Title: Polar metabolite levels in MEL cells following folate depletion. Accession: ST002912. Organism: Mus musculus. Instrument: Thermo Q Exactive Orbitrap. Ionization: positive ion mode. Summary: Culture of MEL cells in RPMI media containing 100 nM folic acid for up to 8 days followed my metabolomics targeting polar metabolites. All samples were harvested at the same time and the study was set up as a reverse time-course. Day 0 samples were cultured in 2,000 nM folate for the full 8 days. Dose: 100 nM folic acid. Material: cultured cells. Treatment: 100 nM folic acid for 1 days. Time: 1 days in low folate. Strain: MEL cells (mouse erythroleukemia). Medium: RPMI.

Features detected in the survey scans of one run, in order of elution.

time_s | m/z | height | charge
438 | 278.065 | 6.0e4 | -
438 | 361.234 | 5.7e4 | -
438 | 347.060 | 5.7e4 | -
440 | 175.071 | 6.0e5 | -
440 | 120.066 | 3.5e5 | -
440 | 212.212 | 2.3e5 | -
440 | 746.604 | 2.1e5 | -
440 | 230.186 | 1.7e5 | -
440 | 417.040 | 1.3e5 | 1
440 | 264.107 | 1.1e5 | -
440 | 462.124 | 1.1e5 | -
440 | 362.119 | 1.1e5 | -
440 | 250.051 | 1.0e5 | -
440 | 311.268 | 1.0e5 | -
440 | 258.072 | 9.5e4 | -
440 | 468.389 | 8.8e4 | -
440 | 236.998 | 8.7e4 | -
440 | 414.247 | 8.7e4 | -
440 | 334.160 | 7.6e4 | -
440 | 386.216 | 6.8e4 | -
440 | 306.181 | 6.6e4 | -
440 | 400.243 | 6.5e4 | -
440 | 304.299 | 6.0e4 | -
440 | 252.144 | 5.9e4 | -
440 | 284.206 | 5.8e4 | -
442 | 337.160 | 6.5e5 | -
442 | 354.202 | 3.9e5 | 1
442 | 732.552 | 3.3e5 | -
442 | 158.045 | 3.0e5 | -
442 | 290.134 | 1.5e5 | -
442 | 352.061 | 1.3e5 | -
442 | 284.330 | 1.3e5 | -
442 | 310.176 | 1.1e5 | -
442 | 329.243 | 9.9e4 | -
442 | 255.111 | 9.9e4 | -
442 | 456.036 | 8.3e4 | -
444 | 210.196 | 7.3e5 | -
444 | 221.017 | 2.5e5 | -
444 | 482.405 | 2.2e5 | -
444 | 195.044 | 2.0e5 | -
